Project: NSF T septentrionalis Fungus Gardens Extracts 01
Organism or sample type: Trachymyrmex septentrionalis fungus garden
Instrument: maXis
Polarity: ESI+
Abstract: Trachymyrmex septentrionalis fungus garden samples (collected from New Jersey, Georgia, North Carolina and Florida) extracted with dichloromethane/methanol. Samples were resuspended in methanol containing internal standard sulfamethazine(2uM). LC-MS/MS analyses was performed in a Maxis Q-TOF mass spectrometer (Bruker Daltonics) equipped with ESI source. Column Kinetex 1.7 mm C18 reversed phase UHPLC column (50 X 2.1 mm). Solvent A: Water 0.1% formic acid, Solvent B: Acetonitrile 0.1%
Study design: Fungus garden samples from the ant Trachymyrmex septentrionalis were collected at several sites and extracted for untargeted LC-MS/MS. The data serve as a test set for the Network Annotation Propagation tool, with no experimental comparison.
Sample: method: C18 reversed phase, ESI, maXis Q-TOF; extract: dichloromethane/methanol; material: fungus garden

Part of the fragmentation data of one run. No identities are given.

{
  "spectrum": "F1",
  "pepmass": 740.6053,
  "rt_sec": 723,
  "peakList": [[195.0067,4.1],[221.0121,4.1],[221.0449,29.0],[222.0438,4.4],[229.0723,4.4],[239.0547,100.0],[240.0619,3.7],[241.0528,3.6],[241.0712,4.4],[252.0436,5.6],[257.0691,14.0],[259.2363,4.4],[269.0697,5.6],[328.2337,4.1],[333.1667,7.1],[350.9749,4.5],[351.1939,4.1],[353.1936,8.6],[362.3483,4.0],[373.2308,6.0],[382.2256,3.7],[398.3773,4.4],[409.3152,3.7],[409.3721,3.7],[436.9438,3.0],[446.0408,4.6],[476.2354,3.4],[519.3100,3.0],[521.2949,6.8],[599.5099,6.7],[616.4882,7.1],[633.4321,14.0],[679.5250,4.0],[720.5925,5.3],[726.4726,3.6],[738.6270,3.1]]
}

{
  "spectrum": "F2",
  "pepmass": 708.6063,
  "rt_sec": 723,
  "peakList": [[217.0475,5.4],[267.9977,5.5],[272.2452,5.4],[292.1575,4.0],[303.1707,5.0],[340.2889,6.9],[342.0836,3.8],[342.7153,7.8],[351.0091,5.5],[411.3673,3.2],[453.0066,5.0],[512.4406,4.4],[513.2324,5.0],[516.3429,4.8],[551.3284,4.4],[580.0034,5.7],[583.2800,5.0],[585.7863,5.0],[590.5000,6.6],[591.5151,6.3],[593.5103,5.4],[611.4576,4.8],[613.4743,3.3],[651.4224,6.9],[655.7004,3.5],[661.3926,5.1],[663.4429,3.5],[671.4523,5.5],[690.5920,3.4],[699.9388,3.3],[705.3926,5.4],[706.1348,4.2],[706.4414,4.4],[706.4924,6.4],[706.6185,8.4],[708.6074,100.0]]
}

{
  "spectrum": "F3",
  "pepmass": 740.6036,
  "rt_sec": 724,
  "peakList": [[193.0516,6.2],[195.0672,4.4],[221.0443,14.9],[239.0569,100.0],[240.0572,9.3],[241.0674,3.8],[257.0652,10.3],[258.0709,5.5],[259.0764,2.6],[269.9985,2.2],[306.2801,2.7],[387.2726,3.5],[409.3645,3.0],[442.0756,3.3],[533.3085,2.4],[571.2837,3.1],[579.5497,3.8],[591.0302,2.1],[597.5050,3.2],[598.4846,3.1],[599.4970,3.0],[600.5018,3.7],[603.5264,3.2],[604.4776,2.1],[615.5433,2.3],[633.4203,4.2],[645.5811,2.5],[656.4984,2.4],[659.5112,2.3],[669.3521,2.5],[674.1003,2.4],[684.3205,2.2],[737.5458,2.3]]
}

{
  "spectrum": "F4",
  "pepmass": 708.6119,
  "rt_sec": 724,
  "peakList": [[215.1761,8.8],[228.1302,7.9],[314.1919,10.5],[356.0694,6.2],[357.0678,9.5],[361.2379,6.9],[371.1636,5.5],[377.3120,7.5],[383.3760,6.5],[442.6898,5.9],[450.2173,6.6],[457.0124,5.8],[491.3815,7.9],[495.2530,5.3],[523.2785,6.3],[523.3723,7.6],[532.4664,5.9],[582.3804,9.5],[589.5095,10.6],[591.2713,7.6],[591.4866,6.3],[591.5594,8.1],[593.5004,6.7],[610.5405,7.3],[611.5029,7.5],[647.2906,8.1],[648.5745,6.2],[654.3618,8.6],[665.4459,7.8],[674.6139,5.2],[690.3363,7.3],[705.4526,12.1],[706.4983,26.6],[706.8132,23.1],[707.0295,6.2],[708.6078,100.0]]
}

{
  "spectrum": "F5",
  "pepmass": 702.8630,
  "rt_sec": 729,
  "peakList": [[216.9301,11.5],[226.9495,100.0],[226.9894,12.0],[270.1759,5.4],[274.8559,9.1],[296.8636,12.3],[346.8809,6.8],[351.0367,9.3],[360.8621,12.3],[362.9318,19.6],[382.8998,7.6],[390.8950,6.2],[394.9890,9.6],[429.7888,5.5],[430.8476,8.9],[431.8463,5.8],[448.8107,11.2],[503.0590,10.3],[508.6028,4.8],[509.0601,11.0],[512.1507,6.5],[547.4802,7.8],[563.5161,5.4],[599.5018,6.2],[602.5657,9.9],[614.4822,6.8],[614.6437,5.2],[615.1977,5.4],[630.8776,8.0],[631.3964,6.4],[634.5711,5.1],[636.4210,10.9]]
}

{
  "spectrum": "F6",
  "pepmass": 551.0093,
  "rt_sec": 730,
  "peakList": [[206.8978,90.4],[209.9715,85.6],[221.0785,63.5],[225.9589,79.8],[230.9376,65.4],[254.8341,95.2],[254.8824,100.0],[265.0858,59.6],[284.1889,93.3],[308.8898,76.0],[329.9508,72.1],[360.7282,52.9],[367.4482,62.5],[376.4520,72.1],[378.9288,62.5],[412.0856,51.0],[419.4550,75.0],[421.4932,48.1],[431.5024,80.8],[448.7409,61.5],[451.4651,94.2],[454.9668,56.7],[458.7411,50.0],[471.9846,51.0],[478.4902,75.0],[497.4732,76.0],[547.3329,67.3],[548.8892,46.1],[549.2944,61.5]]
}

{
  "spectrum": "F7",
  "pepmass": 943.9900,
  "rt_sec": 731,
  "peakList": [[238.8431,14.5],[282.2869,13.6],[349.0114,19.7],[383.0161,16.1],[384.0161,7.1],[391.2495,9.0],[394.6639,10.5],[537.4752,7.3],[549.4709,13.6],[552.5157,12.4],[563.4985,8.2],[564.2384,12.8],[564.5150,18.4],[568.9714,6.7],[578.5186,17.4],[581.5972,13.3],[597.1490,9.4],[598.8882,18.1],[636.4906,9.0],[661.0603,12.2],[675.7260,10.5],[682.6503,9.2],[686.4368,8.0],[728.4113,12.6],[728.4744,10.6],[729.9459,9.0],[733.6007,8.0],[745.2683,11.2],[748.8154,11.3],[808.5826,12.1],[819.3914,8.5],[855.3438,12.6],[860.0192,9.9],[862.9819,8.0],[941.6441,8.5],[943.9994,100.0]]
}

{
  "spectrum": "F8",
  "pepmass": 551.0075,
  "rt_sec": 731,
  "peakList": [[209.0826,56.6],[216.8088,68.2],[243.1260,39.3],[247.9837,45.7],[286.8538,52.0],[297.1523,50.3],[326.2739,34.1],[349.7950,34.1],[371.1364,66.5],[371.9706,48.6],[373.8813,39.9],[377.9577,42.2],[379.0723,46.2],[385.4617,47.4],[386.4547,76.9],[387.4505,33.5],[407.9608,49.7],[413.8549,43.9],[435.4864,42.8],[442.4672,100.0],[453.9613,66.5],[462.9801,34.1],[472.9765,62.5],[473.2169,34.1],[473.4873,38.2],[481.9900,39.9],[488.4804,41.6],[523.9443,39.3],[525.6911,64.7]]
}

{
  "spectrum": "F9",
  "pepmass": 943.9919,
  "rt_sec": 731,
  "peakList": [[278.8475,3.5],[288.9231,9.0],[364.9214,8.2],[396.0799,4.0],[398.2079,7.5],[410.8254,4.0],[451.1992,4.9],[497.1696,4.5],[502.6104,4.5],[520.7211,3.7],[549.4765,3.2],[552.5233,9.8],[562.5417,5.1],[577.9921,5.7],[578.5302,5.6],[581.8091,2.7],[589.5117,2.6],[651.7629,8.9],[691.9572,3.7],[702.1781,6.3],[703.6158,7.8],[740.2777,6.0],[742.4230,4.5],[750.5791,4.0],[772.4332,2.5],[792.9193,4.5],[797.2816,6.3],[802.4828,6.1],[814.4327,6.5],[816.1934,3.1],[827.5905,8.2],[886.9096,6.8],[890.9215,8.4],[943.9867,100.0]]
}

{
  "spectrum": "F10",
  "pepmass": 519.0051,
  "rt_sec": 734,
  "peakList": [[214.9152,75.9],[254.0277,24.1],[286.8174,28.0],[312.9621,39.2],[320.9149,44.4],[323.0267,22.5],[327.7890,26.7],[332.8578,27.7],[345.7651,23.8],[347.1941,31.8],[352.7610,26.4],[380.3940,39.6],[386.4749,76.9],[386.9892,33.1],[388.2339,22.8],[395.4800,53.1],[395.9894,27.0],[397.2398,33.1],[400.7255,34.7],[409.7531,28.0],[419.7636,47.9],[424.4772,31.8],[424.7306,28.3],[424.9582,33.1],[425.8694,24.4],[438.6984,22.5],[451.4937,100.0],[453.9479,22.8],[467.2265,27.3],[480.4885,78.8],[503.9784,28.9],[510.8735,21.5],[510.9349,28.0]]
}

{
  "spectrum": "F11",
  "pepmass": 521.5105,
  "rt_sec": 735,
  "peakList": [[188.9170,39.8],[214.9156,40.2],[310.3182,42.3],[314.9207,28.9],[364.8885,32.1],[384.8871,35.0],[386.4779,100.0],[392.8027,35.4],[396.4871,53.7],[397.9003,45.1],[404.4957,87.4],[414.4895,37.4],[422.3138,53.3],[423.4771,40.2],[424.4753,61.8],[429.2373,40.6],[432.4713,39.4],[433.4808,80.9],[435.4817,39.4],[442.4784,90.2],[442.5110,39.4],[443.2260,29.7],[451.2592,37.8],[451.4857,48.8],[453.9414,54.5],[458.1938,44.7],[464.9818,40.2],[473.7381,34.2],[474.6554,29.3],[490.7275,43.1],[493.0195,29.3],[507.4979,60.2],[514.5823,36.2]]
}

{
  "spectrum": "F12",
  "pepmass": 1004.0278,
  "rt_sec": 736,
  "peakList": [[188.9162,11.9],[258.8900,9.8],[266.9099,9.5],[290.9210,10.2],[295.9135,7.8],[297.8722,9.3],[320.9526,9.0],[356.9998,14.8],[373.2462,11.6],[412.7481,10.7],[430.8828,7.9],[458.9755,14.1],[484.7122,14.3],[491.4120,10.5],[666.7809,12.4],[668.7036,12.8],[715.6592,9.7],[763.4720,14.0],[769.1079,12.1],[848.9843,10.7],[851.2116,13.6],[857.6460,12.6],[866.5370,8.4],[869.4837,19.3],[922.0018,13.6],[924.9432,17.6],[935.4301,11.9],[941.9577,9.3],[943.9923,100.0],[944.4246,10.7],[944.9822,12.4],[946.0344,8.8],[958.5412,13.1],[959.9404,10.2],[993.9250,9.3],[996.0663,10.0]]
}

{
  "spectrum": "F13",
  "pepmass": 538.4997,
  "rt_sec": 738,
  "peakList": [[187.1743,54.5],[204.8934,49.4],[214.9200,53.9],[266.8986,41.7],[333.8355,37.8],[334.8521,56.4],[339.9387,49.4],[340.8540,38.5],[375.7598,66.0],[394.7859,39.1],[398.7779,76.9],[399.7386,62.8],[404.1792,38.5],[418.7809,41.7],[419.7629,50.0],[423.0243,48.7],[433.9333,60.3],[436.3404,49.4],[440.2117,47.4],[441.2269,38.5],[442.4727,46.1],[451.8132,57.0],[455.1629,60.3],[457.0959,45.5],[462.6934,42.3],[466.1711,43.6],[475.1020,63.5],[482.9884,59.6],[489.4956,100.0],[491.7520,46.8],[493.1118,47.4],[498.5059,53.2],[503.9822,56.4],[506.2962,48.1],[521.8803,80.1],[524.9337,49.4]]
}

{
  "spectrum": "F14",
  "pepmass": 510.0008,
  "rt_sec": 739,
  "peakList": [[286.8480,34.2],[288.0097,27.9],[289.8651,30.5],[295.9024,37.9],[296.9337,32.5],[316.7367,26.9],[327.8593,32.5],[336.8380,25.8],[344.9272,29.5],[360.8900,31.9],[368.2497,28.9],[370.7755,33.9],[384.7646,36.2],[385.9156,32.5],[386.4770,48.0],[393.8007,46.7],[395.4817,94.3],[395.9890,29.2],[404.4862,62.1],[404.8742,25.8],[409.9715,30.2],[415.4247,33.9],[415.9018,26.9],[420.4367,36.6],[424.4838,100.0],[433.7849,26.5],[442.4853,25.8],[445.7256,27.2],[451.4910,55.0],[453.9504,35.9],[480.4666,55.0],[506.1530,27.2],[506.2287,32.2]]
}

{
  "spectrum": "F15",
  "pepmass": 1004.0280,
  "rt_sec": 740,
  "peakList": [[210.9648,7.1],[230.9016,8.2],[282.9417,7.0],[334.9261,7.0],[335.2351,9.6],[344.8648,3.1],[431.1680,7.0],[453.3894,3.9],[473.0531,8.1],[475.6865,4.8],[510.2684,7.7],[514.7719,5.2],[525.8688,5.2],[529.0834,8.0],[574.7599,10.1],[580.7626,4.8],[607.6920,11.6],[752.5649,7.3],[762.1963,5.5],[769.4297,4.0],[769.9752,7.6],[771.5482,3.9],[785.9316,5.4],[790.2277,3.9],[864.4666,8.6],[869.1490,11.9],[881.9510,9.3],[922.0205,11.3],[923.0338,4.2],[943.9957,100.0],[944.0999,6.2],[945.0016,26.7],[1001.9165,6.5]]
}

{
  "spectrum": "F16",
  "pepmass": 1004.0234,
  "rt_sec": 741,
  "peakList": [[215.8904,7.6],[230.8894,10.3],[248.8954,9.4],[272.8546,6.7],[278.8965,16.2],[285.0495,7.0],[300.0170,8.0],[312.8835,10.7],[318.7972,6.1],[323.9064,6.5],[347.8141,6.0],[347.9612,5.4],[374.9948,6.7],[384.9332,8.1],[447.7540,12.1],[459.1808,5.1],[490.8198,9.1],[541.0925,6.9],[584.1467,8.4],[687.6618,7.2],[702.5221,11.2],[730.5873,6.8],[739.4955,9.8],[778.3198,10.0],[780.5523,5.1],[791.0327,6.8],[826.4709,7.1],[848.4612,5.2],[874.6771,5.1],[902.4201,6.3],[918.9685,6.2],[922.0307,8.5],[943.9922,100.0],[944.9817,32.1],[945.9968,8.8],[1001.9464,10.6]]
}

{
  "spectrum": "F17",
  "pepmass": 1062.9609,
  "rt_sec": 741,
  "peakList": [[200.8877,19.7],[202.8947,15.8],[244.8676,13.6],[246.8638,10.5],[268.9165,14.5],[307.9355,11.4],[322.8268,14.3],[354.8152,14.0],[474.0792,11.8],[474.8347,14.3],[501.4218,12.7],[531.1675,14.5],[564.7173,14.5],[566.8461,15.1],[568.2025,19.8],[688.7502,13.6],[800.5080,14.0],[855.9207,14.0],[882.1310,15.3],[889.6813,15.4],[917.7211,16.5],[917.9374,11.8],[918.9402,27.8],[921.9962,15.8],[967.1670,23.3],[975.7708,14.2],[977.9643,27.4],[995.9618,36.9],[996.9452,13.8],[997.0276,13.0],[1005.9719,13.2],[1009.9979,13.4],[1021.9397,65.4],[1039.9606,100.0],[1040.9275,30.3],[1041.1292,11.8]]
}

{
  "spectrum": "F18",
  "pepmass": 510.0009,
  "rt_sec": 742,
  "peakList": [[220.8557,17.0],[267.0159,25.5],[302.8251,16.6],[306.2931,24.7],[317.8627,19.4],[320.7926,21.0],[336.7704,18.3],[341.9789,22.9],[344.9164,20.1],[368.9655,21.6],[372.7400,22.1],[374.7312,18.1],[376.9773,19.9],[385.2336,23.8],[386.4768,100.0],[395.4845,60.3],[397.4909,21.2],[404.9988,18.8],[405.6908,16.8],[406.2151,20.3],[406.7899,19.9],[409.3069,19.7],[411.7677,17.9],[414.8929,20.7],[418.8896,25.3],[424.4768,60.1],[433.4709,19.4],[433.9899,23.1],[445.2126,17.2],[451.4948,43.7]]
}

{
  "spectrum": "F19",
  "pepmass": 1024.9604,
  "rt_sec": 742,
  "peakList": [[231.8879,11.0],[246.8727,7.4],[290.9235,6.2],[433.2949,9.4],[522.7480,6.7],[622.8687,8.6],[750.4385,6.6],[751.0722,6.8],[789.9407,6.1],[797.4548,7.9],[810.6094,6.7],[827.9728,6.8],[842.3807,7.3],[849.5256,6.5],[890.3174,8.5],[890.5604,9.3],[922.0044,21.9],[953.4500,6.9],[978.9998,8.5],[983.9307,19.1],[984.9451,12.9],[985.9334,6.2],[985.9722,13.0],[986.9424,13.2],[990.3697,7.3],[1001.9437,100.0],[1002.9220,19.2],[1003.9432,52.7],[1004.1354,6.9],[1004.9355,19.1],[1005.9764,9.0],[1006.9478,11.9],[1012.9518,7.9],[1013.9299,15.5],[1022.0045,8.8],[1024.9501,13.2]]
}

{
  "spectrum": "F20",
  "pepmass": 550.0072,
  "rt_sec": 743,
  "peakList": [[175.9838,34.8],[214.9132,42.1],[225.9733,34.4],[229.9692,41.3],[319.9579,41.7],[320.7950,44.9],[375.2524,34.8],[377.4584,36.4],[385.4655,45.8],[391.8901,40.5],[394.4842,42.5],[395.4619,38.5],[398.7998,40.9],[407.2178,40.1],[409.3782,40.1],[424.4765,40.1],[432.4670,34.8],[433.2616,35.6],[441.2446,51.8],[441.4598,34.4],[442.4832,50.6],[447.7603,37.3],[462.4410,46.6],[463.8382,35.2],[463.9879,36.0],[471.9781,49.0],[473.8387,35.2],[480.4875,69.2],[489.4952,36.4],[504.7473,47.0],[513.7451,39.3],[523.9559,49.0],[545.9696,100.0]]
}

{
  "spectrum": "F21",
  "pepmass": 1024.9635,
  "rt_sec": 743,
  "peakList": [[248.8637,12.1],[279.2163,7.7],[280.8893,7.6],[295.9160,7.9],[299.8977,9.3],[405.0068,9.0],[680.5713,10.7],[728.5900,10.5],[735.6297,11.7],[790.7455,11.4],[814.9399,23.9],[844.6972,9.6],[851.0148,15.2],[853.9913,12.9],[870.3657,9.1],[898.9055,9.0],[922.0148,41.9],[923.0181,12.9],[943.9733,8.9],[945.0236,8.2],[963.6636,10.3],[983.8987,23.8],[983.9423,20.4],[984.0588,9.1],[985.9736,16.3],[1001.9423,100.0],[1002.9596,25.7],[1003.9449,43.8],[1005.9491,8.2],[1011.8904,12.0],[1011.9744,10.1],[1012.9349,7.9],[1013.9736,9.1],[1014.9399,12.0],[1021.9279,13.4],[1024.9629,12.2]]
}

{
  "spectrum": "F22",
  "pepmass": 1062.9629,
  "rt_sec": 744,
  "peakList": [[264.9181,9.9],[294.8929,13.5],[296.9198,14.5],[325.1093,10.4],[430.9680,12.2],[477.3242,10.1],[497.1981,20.5],[599.1158,17.7],[659.8539,13.6],[789.9934,11.7],[793.5812,12.9],[803.2800,11.2],[804.5889,14.9],[842.9724,15.0],[858.4083,11.5],[881.1946,13.8],[910.4169,10.3],[922.0015,20.5],[932.0151,13.3],[939.4443,13.8],[977.9370,12.6],[978.9459,16.8],[979.9412,12.2],[982.4166,9.9],[995.9701,39.5],[996.9207,9.9],[996.9717,11.3],[1011.8943,12.7],[1021.9348,100.0],[1022.9485,11.9],[1023.9061,13.1],[1029.8955,9.9],[1039.9451,57.7],[1040.9390,16.8],[1057.9648,23.9],[1058.9835,10.3]]
}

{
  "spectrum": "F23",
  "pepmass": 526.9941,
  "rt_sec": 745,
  "peakList": [[226.9873,72.2],[244.0518,42.6],[249.7559,74.8],[268.8205,83.5],[283.0760,53.0],[292.9254,76.5],[302.3227,81.7],[309.8940,96.5],[322.0232,76.5],[323.7840,77.4],[328.1940,79.2],[332.8408,45.2],[338.2058,44.3],[342.8973,60.0],[345.3143,68.7],[347.2014,46.9],[361.1809,43.5],[375.8061,46.1],[378.4151,70.5],[386.9791,71.3],[395.4862,44.3],[410.8121,98.2],[424.4782,51.3],[428.9019,55.7],[438.2035,44.3],[442.4905,100.0],[444.4677,60.9],[450.7162,56.5],[464.1334,71.3],[470.7966,48.7],[471.7480,42.6],[475.3121,42.6],[480.4896,70.5],[492.7397,57.4],[505.8859,47.8],[518.9580,48.7]]
}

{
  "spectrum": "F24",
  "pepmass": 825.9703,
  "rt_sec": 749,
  "peakList": [[199.9904,6.7],[263.9081,6.4],[402.8621,5.0],[464.6562,7.8],[464.6921,4.1],[480.8371,5.4],[498.7815,7.5],[498.9755,6.6],[554.2630,7.5],[558.9296,5.7],[581.9377,5.8],[582.2686,10.1],[602.6058,5.3],[620.6647,3.8],[628.7524,5.5],[654.0260,5.6],[660.8608,10.6],[675.6281,4.1],[696.9492,5.8],[711.0404,4.4],[717.0238,5.7],[822.0210,11.7],[823.0151,6.7],[825.9743,100.0]]
}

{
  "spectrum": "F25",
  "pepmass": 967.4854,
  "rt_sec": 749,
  "peakList": [[300.0715,7.3],[430.0665,4.1],[441.3700,16.8],[473.4309,10.3],[514.6539,5.9],[602.7165,11.8],[629.5339,8.8],[657.9768,10.5],[659.0553,10.9],[686.1506,11.8],[748.0840,8.5],[763.4903,6.5],[763.9353,8.8],[772.4016,12.7],[790.9921,4.5],[791.4969,6.5],[796.5608,10.1],[808.7258,11.2],[823.5542,9.2],[825.8387,7.8],[831.6040,6.8],[842.7858,7.2],[843.0131,7.7],[845.5717,6.1],[869.4481,6.6],[870.6542,4.6],[876.7575,5.8],[886.5902,10.9],[916.9161,5.7],[922.0109,100.0],[922.0877,11.5],[923.0183,16.9],[927.8188,5.7],[942.9043,8.0],[949.4950,7.2],[965.2444,8.1]]
}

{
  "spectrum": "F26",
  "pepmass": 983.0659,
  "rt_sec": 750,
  "peakList": [[373.1445,5.8],[376.3529,8.3],[440.4998,7.8],[507.4045,7.5],[532.7578,6.3],[534.9838,3.1],[556.7413,6.7],[648.7654,6.5],[666.8208,6.7],[677.9649,10.4],[699.1529,11.9],[727.1127,4.5],[740.6096,9.9],[746.5812,4.7],[753.6899,9.3],[770.9736,5.9],[795.5620,7.0],[802.8031,4.0],[832.7263,5.5],[884.7255,6.6],[897.8773,8.4],[914.8409,9.1],[915.9241,4.5],[922.0084,100.0],[923.0117,9.7],[923.0691,15.2],[926.0132,4.3],[927.4602,5.1],[943.9294,7.2],[943.9848,20.5],[945.9600,5.8],[950.4701,7.1],[952.6415,9.0],[961.4794,7.6]]
}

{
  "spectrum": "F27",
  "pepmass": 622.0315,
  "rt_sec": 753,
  "peakList": [[226.8876,18.6],[229.0381,15.6],[250.0183,18.6],[318.8870,9.3],[335.1638,7.8],[344.9001,5.5],[370.9495,6.8],[386.8824,18.1],[408.4590,22.8],[414.8550,13.1],[432.9104,11.6],[455.0352,18.6],[456.2346,6.8],[466.6695,14.6],[467.7664,18.8],[475.8120,21.9],[540.0111,28.0],[541.0225,9.9],[546.7979,7.6],[558.0105,20.9],[567.7737,16.0],[571.7661,14.8],[581.9592,11.6],[605.9273,11.4],[606.7568,5.3],[622.0314,100.0]]
}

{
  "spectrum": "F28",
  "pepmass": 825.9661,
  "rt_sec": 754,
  "peakList": [[333.9490,13.9],[354.9643,6.6],[407.0808,12.2],[431.0427,12.4],[476.8449,9.4],[564.7569,9.0],[578.7567,14.8],[693.9284,10.7],[694.9287,12.6],[713.9687,5.8],[727.9747,9.4],[770.3727,10.3],[822.0364,9.4],[825.9602,100.0]]
}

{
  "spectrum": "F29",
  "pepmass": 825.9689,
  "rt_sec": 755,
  "peakList": [[358.9354,8.9],[361.9292,12.6],[435.3643,7.2],[482.7869,9.6],[486.5690,5.1],[520.6821,6.6],[522.3887,7.3],[554.8749,8.9],[569.6913,8.0],[572.1122,5.6],[582.9664,6.4],[598.7942,5.1],[603.1309,7.3],[618.8069,3.5],[638.7341,7.3],[640.8826,3.6],[646.7557,5.9],[650.6044,7.1],[664.7637,3.5],[684.7138,4.8],[693.9470,6.2],[695.2741,9.5],[698.7082,3.7],[698.8825,10.6],[714.7959,6.0],[715.1431,6.3],[732.4634,4.3],[747.0145,7.2],[754.7519,7.9],[769.6658,3.6],[822.0275,10.2],[823.0558,5.4],[825.9594,100.0]]
}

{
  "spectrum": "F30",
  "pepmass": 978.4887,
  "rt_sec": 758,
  "peakList": [[362.9354,13.9],[383.2249,14.6],[429.0897,10.8],[469.4365,15.4],[472.4538,15.4],[514.7617,11.6],[634.6559,9.9],[753.1266,23.1],[762.7316,17.5],[767.8550,8.0],[770.7189,10.1],[777.0096,6.8],[778.9427,7.2],[793.4636,13.1],[808.8547,6.3],[825.8093,8.0],[832.7822,10.4],[835.9617,10.2],[836.7107,8.3],[843.6012,5.3],[882.5457,8.0],[895.6072,10.8],[898.8666,12.9],[906.8707,7.6],[922.0054,100.0],[922.5346,8.7],[923.0359,8.0],[924.0158,9.5],[925.0883,9.1],[936.9756,13.9],[944.9958,8.9],[949.9632,20.7],[960.4667,9.7],[967.0015,8.0],[967.5050,4.9],[976.9509,8.7]]
}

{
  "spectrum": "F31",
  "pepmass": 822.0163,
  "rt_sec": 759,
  "peakList": [[125.8351,29.3],[267.0026,73.0],[306.9150,81.6],[469.9116,48.9],[484.7881,31.0],[500.8670,16.7],[535.8361,20.7],[582.7283,45.4],[600.8458,32.2],[611.8645,31.0],[616.5206,14.9],[657.6406,29.9],[662.5379,25.3],[678.8768,35.6],[692.8466,37.9],[693.9408,23.6],[750.9935,29.9],[758.3083,44.3],[770.0019,32.2],[816.4918,19.0],[822.0192,100.0]]
}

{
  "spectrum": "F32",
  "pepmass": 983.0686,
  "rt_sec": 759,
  "peakList": [[400.9235,16.8],[414.3732,6.3],[429.0887,9.0],[430.0840,10.6],[447.1018,13.4],[456.5186,19.4],[530.0255,7.9],[532.2231,5.7],[573.8088,9.5],[648.2233,10.6],[662.5932,9.0],[686.5807,8.4],[699.2462,17.0],[702.7381,17.9],[711.8549,9.1],[754.5861,8.8],[756.6066,14.5],[763.8782,6.6],[777.7658,10.6],[778.0259,9.9],[792.6600,8.2],[800.6969,12.2],[802.2246,12.9],[802.7877,7.2],[817.6604,9.7],[825.3611,7.2],[826.3257,12.0],[864.1630,7.5],[897.1705,6.6],[921.4670,6.3],[922.0065,100.0],[922.1885,8.8],[923.0258,22.9],[943.9810,16.1],[944.9526,9.9],[948.9637,10.2]]
}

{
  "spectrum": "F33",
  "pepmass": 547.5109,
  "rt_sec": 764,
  "peakList": [[259.9390,71.1],[288.7951,76.3],[300.1783,85.5],[300.2495,32.0],[316.9872,42.3],[336.8945,60.8],[345.7857,88.7],[350.9083,70.1],[361.8977,53.6],[363.2541,69.1],[374.6894,69.1],[382.9976,71.1],[393.3592,100.0],[430.8059,52.6],[432.2601,60.8],[438.0256,100.0],[441.4993,88.7],[454.9402,63.9],[472.7439,100.0],[507.2334,58.7],[510.8828,63.9]]
}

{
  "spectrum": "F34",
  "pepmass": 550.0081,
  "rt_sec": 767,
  "peakList": [[207.0254,68.5],[274.1516,25.2],[296.0325,61.4],[306.8907,65.3],[323.9691,62.2],[355.0510,43.3],[356.9294,34.6],[366.4482,79.5],[389.2061,43.3],[408.4315,100.0],[420.9158,93.7],[421.9183,56.7],[422.9074,43.3],[431.8901,28.3],[433.4717,59.9],[442.4865,72.5],[442.9624,64.6],[459.8164,52.7],[483.9475,34.6],[545.8805,44.1],[546.9560,40.9]]
}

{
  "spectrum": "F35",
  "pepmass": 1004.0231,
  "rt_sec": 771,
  "peakList": [[239.0878,7.7],[379.9799,3.1],[465.9909,5.0],[474.9337,7.8],[476.4485,8.1],[482.9696,6.3],[574.7103,4.9],[626.8500,6.1],[650.8055,5.3],[689.7637,2.7],[690.7456,5.7],[695.7550,5.9],[702.6104,4.1],[712.7264,8.9],[734.9368,5.0],[737.7576,3.6],[769.7410,3.4],[776.5411,6.0],[790.5554,4.2],[829.9592,5.5],[854.5872,4.0],[881.9878,7.1],[886.8025,3.1],[922.0096,7.0],[943.1978,2.7],[944.0010,100.0],[945.0236,18.9],[945.9935,5.3]]
}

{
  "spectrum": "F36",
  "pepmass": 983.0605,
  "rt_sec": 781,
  "peakList": [[263.0579,7.7],[299.0602,7.7],[350.9021,9.9],[395.8206,13.2],[561.6989,6.4],[600.4064,11.1],[634.8722,6.1],[677.9523,12.6],[726.7978,9.1],[755.2133,6.1],[785.1835,10.9],[787.7411,7.1],[809.0342,4.8],[842.0178,6.8],[922.0130,100.0],[922.1254,9.5],[922.9820,12.9],[927.6152,3.6],[940.0209,4.7],[943.9866,18.9],[945.5422,7.5],[948.5276,5.5]]
}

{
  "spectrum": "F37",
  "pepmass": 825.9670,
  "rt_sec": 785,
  "peakList": [[346.8661,9.1],[420.8841,7.6],[455.0251,9.7],[471.1481,7.1],[483.7443,5.5],[506.8997,6.8],[567.4556,5.2],[586.7698,6.8],[594.6320,4.7],[604.3673,8.4],[615.1159,8.1],[641.0788,7.5],[662.5937,3.5],[687.0911,5.3],[693.9607,10.1],[771.1545,5.4],[822.0097,9.3],[823.0284,7.5],[825.9636,100.0]]
}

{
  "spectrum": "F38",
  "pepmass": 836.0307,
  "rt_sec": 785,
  "peakList": [[296.7801,10.4],[335.8718,10.3],[510.7276,7.4],[524.7948,6.0],[561.7099,4.3],[598.8912,10.4],[613.4342,12.0],[692.9255,4.3],[703.1273,11.1],[729.0886,8.8],[807.8804,5.8],[808.0001,100.0],[808.9771,11.1],[809.0349,8.1],[814.1950,8.0],[836.0330,40.1]]
}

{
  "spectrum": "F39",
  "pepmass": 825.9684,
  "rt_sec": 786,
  "peakList": [[304.0838,13.8],[309.2087,9.4],[331.9586,14.9],[378.7507,7.7],[433.8093,4.5],[434.9091,3.9],[458.7894,7.3],[471.9240,5.4],[488.1309,5.4],[495.7375,6.0],[504.7777,7.0],[547.7688,8.2],[581.9277,9.5],[606.9941,9.6],[614.7822,3.9],[632.3271,12.2],[637.7181,14.2],[643.0817,9.8],[643.9911,4.2],[653.9402,5.5],[693.9919,5.6],[728.6426,8.3],[729.6386,6.2],[730.7384,4.6],[748.8194,4.6],[752.6465,9.2],[791.0020,5.2],[821.9883,4.3],[822.0480,8.2],[823.0336,5.1],[825.9661,100.0]]
}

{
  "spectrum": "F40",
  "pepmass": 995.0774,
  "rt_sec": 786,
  "peakList": [[412.0944,9.2],[426.9033,5.5],[440.4404,6.7],[447.2951,12.9],[606.8574,6.9],[618.9748,9.5],[636.7061,7.7],[656.7684,9.5],[714.6079,7.2],[781.5461,11.9],[786.0469,5.9],[836.0714,8.8],[861.4711,4.7],[911.5952,5.3],[922.0005,100.0],[922.0629,12.1],[923.0192,28.1]]
}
